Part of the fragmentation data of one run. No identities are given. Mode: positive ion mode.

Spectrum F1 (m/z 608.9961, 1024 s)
over 50%	324.337, 496.439, 522.460
10 to 50%	296.179, 355.030, 368.358, 422.386, 424.364, 438.346, 439.433, 446.346, 450.469, 464.465, 478.372, 551.383, 552.466, 591.375, 592.319, 607.417
up to 10%	297.360, 350.197, 367.440, 380.380, 394.352, 410.351, 495.209, 547.264, 589.459

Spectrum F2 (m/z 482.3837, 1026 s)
over 50%	394.350, 448.372, 462.432
10 to 50%	226.213, 239.139, 255.182, 272.290, 283.181, 297.243, 311.332, 322.335, 324.342, 352.348, 368.337, 369.388, 395.410, 407.365, 420.416, 430.346, 436.355, 438.439, 449.416, 450.440, 452.500, 463.374, 464.391, 465.083, 465.323

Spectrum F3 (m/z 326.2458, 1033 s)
over 50%	187.205, 282.126, 296.317
10 to 50%	125.034, 127.057, 153.110, 158.996, 177.165, 184.227, 198.129, 208.881, 210.160, 241.236, 256.797, 258.834, 266.079, 269.132, 307.248, 308.222
up to 10%	213.084, 224.147, 310.335

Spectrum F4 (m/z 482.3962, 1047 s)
over 50%	283.126, 322.351, 324.351, 394.356
10 to 50%	239.170, 296.360, 311.240, 326.302, 338.343, 350.343, 352.319, 353.174, 366.387, 368.322, 388.679, 420.311, 424.420, 438.324, 439.373, 440.373, 449.411, 459.761, 460.123, 461.722, 464.382, 465.006, 465.335, 469.326

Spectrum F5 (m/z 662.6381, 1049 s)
over 50%	336.155, 549.247, 607.290
10 to 50%	337.151, 449.228, 495.196, 550.262, 551.265, 608.225
up to 10%	218.097, 296.289, 311.205, 313.246, 338.243, 354.174, 450.246, 451.229, 467.261, 481.158, 543.960, 552.262, 585.585, 608.423, 617.124, 618.311, 641.202, 643.502, 660.501

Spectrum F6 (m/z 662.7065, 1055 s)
over 50%	336.142, 549.215
10 to 50%	337.159, 449.218, 450.273, 495.302, 550.282, 551.278, 552.265, 607.331, 608.347
up to 10%	218.102, 313.318, 354.145, 355.155, 378.116, 467.342, 496.122, 562.290, 574.223, 618.294, 640.230, 642.532, 643.242, 643.544, 644.265, 645.442, 648.356

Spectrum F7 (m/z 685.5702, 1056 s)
over 50%	429.028, 640.302
10 to 50%	196.159, 355.022, 430.014, 431.034, 641.289, 666.648, 667.657, 683.398
up to 10%	356.050, 357.036, 370.115, 391.835, 395.782, 445.163, 569.430, 612.349, 637.430, 638.368, 639.048, 642.459, 645.260, 648.546, 653.647, 661.694, 668.553, 680.299

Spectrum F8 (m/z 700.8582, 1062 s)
over 50%	682.628
10 to 50%	664.590, 683.602
up to 10%	282.290, 646.692, 647.575, 665.595, 683.156, 684.559

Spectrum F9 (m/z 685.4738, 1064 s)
over 50%	429.051, 640.289, 666.604
10 to 50%	355.047, 429.984, 431.004, 641.250, 667.623, 668.569, 683.385
up to 10%	196.089, 269.035, 324.941, 356.067, 357.078, 375.728, 426.360, 430.115, 527.043, 598.121, 637.272, 639.488, 643.398, 649.561, 658.445, 667.172, 676.866, 681.197

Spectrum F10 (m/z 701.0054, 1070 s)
over 50%	682.643
10 to 50%	664.626, 683.560
up to 10%	282.321, 646.585, 665.589, 666.666, 683.724, 684.617

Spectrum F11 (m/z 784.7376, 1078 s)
over 50%	463.179, 697.290, 764.470, 766.473, 767.268, 767.551
10 to 50%	393.335, 517.115, 599.332, 679.367, 682.397, 683.417, 690.773, 705.306, 724.853, 725.372, 737.117, 737.580, 738.156, 738.361, 738.831, 740.547, 744.077, 749.826, 758.461, 762.510, 782.000, 782.683

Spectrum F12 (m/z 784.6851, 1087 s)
over 50%	776.429
10 to 50%	418.397, 472.928, 510.334, 540.491, 560.492, 593.491, 600.367, 617.303, 654.555, 684.319, 685.373, 685.629, 686.052, 692.272, 711.487, 719.913, 720.289, 736.009, 742.525, 749.604, 752.163, 759.946, 761.956, 764.851, 765.601, 766.409, 766.779

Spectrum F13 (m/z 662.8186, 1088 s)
over 50%	336.169, 549.267, 551.221, 607.318
10 to 50%	337.169, 449.257, 450.244, 495.214, 550.186, 552.279, 608.328, 647.348
up to 10%	218.133, 338.139, 354.184, 451.147, 496.305, 499.803, 602.454, 604.519, 616.148, 617.587, 631.135, 642.318, 644.672, 645.858, 648.362, 649.419

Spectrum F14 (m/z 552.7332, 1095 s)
over 50%	361.884
10 to 50%	359.879, 362.898, 455.290, 471.678, 491.045, 491.313, 491.581, 491.976, 492.267, 493.136, 523.756
up to 10%	466.294, 472.717, 473.183, 473.478, 474.166, 475.362, 476.978, 489.679, 490.280, 493.546, 493.884, 494.429, 520.984, 521.304, 522.783, 523.304

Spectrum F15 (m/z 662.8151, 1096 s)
over 50%	549.250, 551.251, 607.357
10 to 50%	336.123, 337.170, 449.172, 495.276, 550.296, 552.218, 608.336, 647.327
up to 10%	218.092, 338.175, 449.374, 450.254, 492.960, 496.201, 564.860, 569.849, 573.976, 600.624, 604.433, 604.724, 617.224, 648.312, 651.709, 654.028, 654.443

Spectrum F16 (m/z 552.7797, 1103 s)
over 50%	361.901
10 to 50%	492.182, 492.746, 493.092, 493.809, 523.599
up to 10%	359.892, 362.866, 363.742, 455.213, 471.699, 472.686, 473.223, 473.458, 474.176, 477.792, 490.058, 490.349, 490.723, 491.154, 491.360, 491.566, 492.433, 493.404, 494.126, 495.970, 523.017, 523.967

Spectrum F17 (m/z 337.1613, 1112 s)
over 50%	188.992, 205.071, 267.072
10 to 50%	143.078, 206.046, 221.109, 231.044, 249.069, 266.054, 293.813
up to 10%	178.080, 190.039, 203.082, 232.068, 235.989, 237.932, 268.059, 273.871, 275.793, 278.915, 287.095, 291.950, 308.794, 309.891, 313.734, 321.267, 323.112, 334.813

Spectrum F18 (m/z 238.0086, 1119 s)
over 50%	206.052
10 to 50%	217.886, 235.924
up to 10%	117.936, 161.981, 189.837, 190.967, 192.073, 195.126, 207.028, 213.888, 215.902, 216.937, 217.277, 219.030, 230.834, 233.889

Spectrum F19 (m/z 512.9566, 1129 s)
over 50%	455.180, 472.961, 485.661, 489.692, 490.587, 491.030, 491.770, 492.940, 494.715, 496.989
10 to 50%	392.049, 437.158, 472.199, 474.129, 474.400, 476.220, 484.726, 486.054, 486.420, 486.712, 487.102, 492.091, 493.800, 494.281, 495.100, 505.026, 506.780, 511.057

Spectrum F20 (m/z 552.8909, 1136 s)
over 50%	361.854
10 to 50%	362.910, 467.298, 490.747, 491.125, 492.202, 492.809, 493.373, 494.129, 494.841, 496.111, 523.283, 523.545
up to 10%	455.244, 465.239, 472.799, 473.318, 473.888, 479.809, 491.537, 491.797, 493.702, 494.337, 499.034, 505.925, 506.769, 522.934, 530.120

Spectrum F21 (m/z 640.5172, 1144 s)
over 50%	196.104, 527.292
10 to 50%	197.250, 214.092, 215.117, 427.050, 427.223, 528.206, 604.117, 612.208, 614.331
up to 10%	186.021, 428.361, 444.951, 445.185, 545.245, 547.678, 567.682, 570.772, 577.351, 593.680, 615.991, 617.053, 621.774, 622.190, 625.648, 636.897, 637.757

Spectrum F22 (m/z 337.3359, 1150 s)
over 50%	189.006, 205.061, 267.042
10 to 50%	143.064, 190.034, 206.038, 221.054, 231.042, 249.040, 268.016
up to 10%	115.085, 193.094, 222.108, 232.100, 250.011, 293.834, 318.749, 319.257, 329.834

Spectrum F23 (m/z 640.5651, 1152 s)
over 50%	196.179
10 to 50%	197.155, 214.118, 427.274, 445.205, 527.247, 528.288, 610.494, 612.256
up to 10%	186.241, 215.116, 216.053, 345.209, 399.229, 471.460, 490.178, 499.428, 527.995, 529.147, 546.334, 570.054, 572.022, 578.182, 592.335, 595.803, 617.616, 621.366, 631.553

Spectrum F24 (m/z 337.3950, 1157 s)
over 50%	189.041, 205.081, 267.048
10 to 50%	143.057, 190.031, 206.061, 221.064, 231.040, 249.037, 250.076, 268.028
up to 10%	115.073, 116.074, 202.880, 204.045, 232.101, 291.050, 319.283

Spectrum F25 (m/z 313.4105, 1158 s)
over 50%	257.221
10 to 50%	109.106, 123.167, 145.125, 186.961, 192.053, 239.162, 240.255, 258.326, 286.272, 296.023, 296.713, 302.991, 308.687
up to 10%	110.021, 121.147, 125.053, 135.115, 137.088, 151.167, 221.146, 237.272, 241.959, 254.052, 268.867, 277.899, 282.957, 296.872

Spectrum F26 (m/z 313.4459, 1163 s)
over 50%	239.237, 257.205
10 to 50%	109.104, 111.133, 123.087, 135.048, 137.085, 158.178, 242.272, 255.303, 258.240, 266.740, 285.835, 296.308
up to 10%	122.114, 124.127, 124.960, 146.051, 151.178, 152.021, 204.866, 227.927, 268.942, 277.960, 286.865, 295.209, 300.290, 311.803

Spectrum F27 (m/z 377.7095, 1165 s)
over 50%	159.177, 171.092, 253.099, 309.227, 364.209
10 to 50%	142.127, 157.060, 185.071, 197.203, 223.172, 239.147, 251.040, 251.276, 253.254, 264.772, 270.897, 282.022, 292.211, 293.115, 303.303, 304.959, 323.400, 332.115, 353.693, 353.837, 354.244, 357.824, 358.834

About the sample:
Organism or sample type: Fungi
Acquired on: amaZon X
Preparation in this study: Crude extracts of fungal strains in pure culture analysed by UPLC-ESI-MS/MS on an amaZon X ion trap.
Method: UPLC-ESI-MS/MS, amaZon X
Material: crude extract of pure fungal culture
Setting: root endosphere isolate
Dataset: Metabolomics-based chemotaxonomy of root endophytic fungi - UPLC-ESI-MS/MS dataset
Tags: Endophytes, Fungi
